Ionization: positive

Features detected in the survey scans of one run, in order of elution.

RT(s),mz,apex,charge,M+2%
474,102.094,2.4e1,-,-
474,683.263,1.0e1,-,-
475,641.246,1.6e1,-,-
475,679.268,2.7e1,-,-
475,299.243,1.7e1,-,-
475,273.216,1.1e1,-,-
476,201.007,2.6e1,-,-
476,684.249,1.8e1,-,-
476,117.959,1.4e1,-,-
476,620.228,1.2e1,-,-
476,621.238,9.4e0,-,-
477,680.261,3.2e1,-,-
477,112.516,1.3e1,-,-
477,551.304,2.9e1,-,-
477,602.353,2.8e1,-,-
477,487.268,1.8e1,-,-
478,258.889,1.5e1,-,-
478,185.985,1.3e1,-,-
478,283.241,4.2e1,-,-
478,637.232,1.6e1,-,-
479,111.984,2.9e1,-,-
479,100.510,2.6e1,-,-
479,532.292,2.2e1,-,-
479,607.298,3.6e1,-,-
479,513.276,3.1e1,-,-
480,169.980,2.0e1,-,-
480,299.232,3.2e1,-,-
481,115.965,3.0e1,-,-
481,112.015,5.5e1,-,-
481,184.984,1.7e1,-,-
481,156.968,1.2e1,-,-
482,113.016,1.5e1,-,-
483,154.994,4.3e1,-,-
483,142.965,1.6e1,-,-
483,243.884,9.1e0,-,-
484,241.883,2.7e1,-,-
484,159.961,1.2e1,-,-
485,114.966,1.2e1,-,-
485,258.886,1.5e1,-,-
486,303.889,1.1e1,-,-
486,186.955,5.8e1,-,-
487,165.987,1.2e1,-,-
487,102.088,2.6e1,-,-
487,159.965,1.9e1,-,-
487,549.318,1.7e1,-,-
488,182.984,2.6e1,-,-
489,112.960,1.6e1,-,-
489,140.990,1.0e1,-,-
490,169.976,2.2e1,-,-
490,114.970,1.6e1,-,-
492,111.516,9.6e0,-,-
493,143.957,1.6e1,-,-
494,186.957,5.8e1,-,-
494,142.961,1.1e1,-,-
495,140.996,1.0e1,-,-
496,111.520,2.1e1,-,-
496,156.962,1.0e1,-,-
497,182.978,3.7e1,-,-
498,201.007,3.0e1,-,-
498,228.193,3.9e1,-,-
498,112.518,1.1e1,-,-
499,228.196,3.2e1,-,-
499,171.993,1.8e1,-,-
500,241.885,3.3e1,-,-
500,186.959,5.8e1,-,-
501,117.961,1.2e1,-,-
502,139.987,2.7e1,-,-
502,143.958,2.1e1,-,-
502,114.968,1.1e1,-,-
503,112.514,1.2e1,-,-
503,159.964,1.9e1,-,-
503,112.960,1.7e1,-,-
505,241.889,3.0e1,-,-
505,102.091,2.0e1,-,-
506,115.967,2.6e1,-,-
506,547.289,1.4e1,-,-
507,111.519,2.1e1,-,-
508,114.971,1.3e1,-,-
508,165.988,1.0e1,-,-
509,115.963,3.0e1,-,-
509,159.962,1.9e1,-,-
509,223.989,1.0e1,-,-
509,547.281,1.2e1,-,-
510,112.518,1.2e1,-,-
511,241.882,2.8e1,-,-
511,143.956,2.3e1,-,-
512,111.981,3.2e1,-,-
513,113.017,1.2e1,-,-
514,111.984,4.0e1,-,-
514,145.931,1.2e1,-,-
515,182.985,3.8e1,-,-
515,117.961,1.7e1,-,-
515,387.169,1.1e1,-,-
517,139.988,3.0e1,-,-
517,143.962,1.6e1,-,-
517,199.988,9.1e0,-,-
518,153.978,1.3e1,-,-
518,100.012,1.0e1,-,-
519,169.979,1.9e1,-,-
520,130.006,1.0e1,-,-
